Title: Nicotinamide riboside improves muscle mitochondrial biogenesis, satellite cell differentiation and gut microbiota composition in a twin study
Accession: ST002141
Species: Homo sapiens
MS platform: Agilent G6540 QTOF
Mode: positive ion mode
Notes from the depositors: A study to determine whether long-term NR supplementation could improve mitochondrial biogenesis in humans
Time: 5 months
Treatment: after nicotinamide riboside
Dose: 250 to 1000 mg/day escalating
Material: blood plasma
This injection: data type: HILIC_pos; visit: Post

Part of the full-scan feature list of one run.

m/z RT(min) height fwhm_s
402.100 3.68 5.8e2 5
794.785 3.68 5.2e2 13
615.483 3.68 4.7e2 6
304.061 3.68 4.5e2 10
435.321 3.68 4.2e2 5
540.446 3.69 1.4e3 51
333.299 3.69 7.4e2 29
131.118 3.70 1.6e3 5
440.374 3.70 4.8e2 4
152.070 3.70 4.1e2 5
496.420 3.71 2.0e3 50
122.054 3.71 8.6e2 18
114.065 3.71 7.9e2 33
311.312 3.71 7.4e2 26
309.298 3.71 4.3e2 6
312.326 3.72 1.1e3 14
628.499 3.72 6.8e2 45
244.786 3.72 6.8e2 10
484.398 3.72 4.0e2 6
319.285 3.72 4.0e2 10
283.175 3.73 6.2e2 12
454.373 3.73 5.6e2 7
528.436 3.73 4.6e2 9
556.441 3.74 1.6e3 43
136.112 3.74 1.1e3 40
114.091 3.74 6.1e2 7
237.233 3.74 5.4e2 17
197.128 3.74 4.7e2 4
358.092 3.74 4.5e2 21
365.343 3.74 3.9e2 5
157.170 3.75 5.7e2 14
708.496 3.75 5.2e2 26
312.157 3.75 4.9e2 6
391.338 3.75 4.9e2 4
227.174 3.76 1.3e3 32
202.918 3.76 6.4e2 5
538.537 3.76 6.1e2 14
585.478 3.76 4.8e2 7
251.155 3.76 4.1e2 6
537.535 3.77 1.0e3 26
282.279 3.77 6.8e2 20
171.150 3.77 6.4e2 7
604.385 3.77 4.7e2 20
422.354 3.77 4.3e2 4
224.128 3.78 5.3e2 19
109.076 3.78 5.3e2 15
142.097 3.78 5.1e2 5
280.240 3.78 4.6e2 13
679.509 3.78 4.3e2 5
308.295 3.79 1.6e3 46
285.300 3.79 7.7e2 12
378.324 3.79 6.8e2 24
229.197 3.79 5.7e2 5
195.149 3.79 5.5e2 10
234.220 3.79 5.3e2 10
322.283 3.79 5.2e2 2
172.098 3.80 9.9e2 4
164.074 3.80 7.9e2 7
226.180 3.80 6.3e2 2
147.051 3.80 4.6e2 4
408.332 3.80 4.1e2 16
439.382 3.81 1.4e3 51
336.314 3.81 1.0e3 16
203.061 3.81 5.4e2 6
262.252 3.82 5.2e2 18
246.785 3.82 4.8e2 5
334.308 3.82 4.3e2 7
364.307 3.82 4.3e2 7
206.190 3.82 4.1e2 11
570.458 3.83 2.4e3 57
452.394 3.83 2.4e3 61
658.510 3.83 9.8e2 46
707.491 3.83 7.4e2 17
498.400 3.83 4.1e2 12
469.392 3.84 9.4e2 19
440.355 3.84 4.8e2 7
381.340 3.85 5.8e2 33
701.411 3.85 4.2e2 15
175.108 3.86 2.2e3 7
188.140 3.86 1.1e3 6
202.155 3.86 9.5e2 6
166.083 3.86 5.7e2 8
209.165 3.86 5.3e2 4
176.112 3.86 5.0e2 5
127.086 3.86 4.7e2 6
512.416 3.87 2.3e3 49
182.058 3.87 1.7e3 6
114.055 3.87 8.1e2 19
287.197 3.87 6.6e2 3
309.297 3.87 5.9e2 7
257.223 3.87 4.8e2 21
237.231 3.88 7.7e2 6
322.285 3.88 7.0e2 10
195.148 3.88 5.2e2 9
528.419 3.88 4.7e2 4
115.088 3.88 4.7e2 6
234.099 3.88 4.3e2 6
205.128 3.88 4.2e2 4
468.389 3.89 2.2e3 48
380.337 3.89 1.7e3 62
664.457 3.89 9.5e2 42
601.472 3.89 4.1e2 31
402.096 3.89 4.1e2 7
350.327 3.90 2.2e3 66
557.445 3.90 6.7e2 33
213.195 3.90 6.6e2 4
316.321 3.90 6.1e2 28
210.160 3.90 4.3e2 6
157.170 3.90 4.1e2 19
203.064 3.91 6.6e2 13
229.199 3.91 4.3e2 2
222.111 3.92 4.1e2 10
288.290 3.93 1.9e3 44
251.185 3.93 8.6e2 10
385.349 3.93 4.0e2 12
584.473 3.94 1.1e3 50
600.468 3.94 1.1e3 34
239.150 3.94 9.4e2 46
96.921 3.94 8.8e2 21
644.494 3.94 7.6e2 20
158.153 3.94 7.4e2 3
428.383 3.94 6.5e2 28
139.050 3.94 5.7e2 7
316.177 3.94 5.0e2 9
243.287 3.95 9.5e2 7
282.279 3.95 7.7e2 9
243.135 3.95 6.1e2 5
347.314 3.95 6.0e2 6
484.411 3.95 4.6e2 8
114.091 3.95 4.4e2 9
312.160 3.95 4.2e2 7
251.157 3.95 4.2e2 7
454.375 3.96 4.8e2 10
142.098 3.96 4.3e2 4
141.102 3.96 4.0e2 9
125.107 3.97 2.2e3 65
363.310 3.97 6.2e2 18
136.050 3.97 4.9e2 6
391.344 3.97 4.8e2 7
356.078 3.97 4.2e2 18
197.127 3.97 4.1e2 10
266.223 3.98 9.7e2 17
199.132 3.98 7.4e2 7
406.206 3.98 5.0e2 12
98.919 3.98 4.5e2 8
244.262 3.98 4.3e2 6
140.126 3.98 4.1e2 7
283.175 3.98 3.8e2 8
513.419 3.99 8.2e2 26
226.181 3.99 7.1e2 4
319.284 3.99 4.8e2 12
174.124 3.99 4.5e2 16
272.233 3.99 4.3e2 4
243.207 3.99 4.1e2 9
289.291 4.00 6.2e2 3
281.090 4.00 5.4e2 2
229.199 4.00 4.5e2 6
122.056 4.00 4.2e2 13
210.160 4.01 6.2e2 6
167.154 4.01 6.0e2 6
364.341 4.02 1.5e3 43
226.161 4.02 9.0e2 4
615.488 4.02 6.8e2 23
213.198 4.02 5.2e2 6
336.312 4.03 9.0e2 10
688.520 4.03 4.9e2 20
252.206 4.03 4.6e2 10
234.221 4.04 4.3e2 10
351.329 4.05 7.9e2 24
158.041 4.05 6.0e2 4
391.340 4.05 5.4e2 15
541.449 4.05 5.1e2 15
122.053 4.06 5.2e2 7
256.175 4.06 4.3e2 23
139.123 4.07 1.7e3 18
129.102 4.07 1.0e3 36
168.123 4.07 6.9e2 12
141.066 4.07 6.9e2 15
257.147 4.07 6.4e2 3
185.164 4.07 5.1e2 24
280.239 4.07 4.7e2 4
140.068 4.08 2.2e3 5
204.170 4.08 4.7e2 2
193.142 4.09 6.3e2 17
151.096 4.10 2.1e3 64
702.535 4.10 7.3e2 48
425.365 4.10 6.8e2 38
213.142 4.10 4.9e2 7
659.510 4.11 4.7e2 18
131.088 4.11 4.4e2 4
453.347 4.11 4.3e2 7
311.315 4.12 9.2e2 11
242.223 4.12 8.0e2 10
153.103 4.12 5.5e2 12
171.149 4.12 5.4e2 22
382.375 4.12 5.3e2 2
325.201 4.12 5.2e2 13
229.195 4.13 5.0e2 3
300.201 4.13 4.8e2 7
157.133 4.14 8.8e2 5
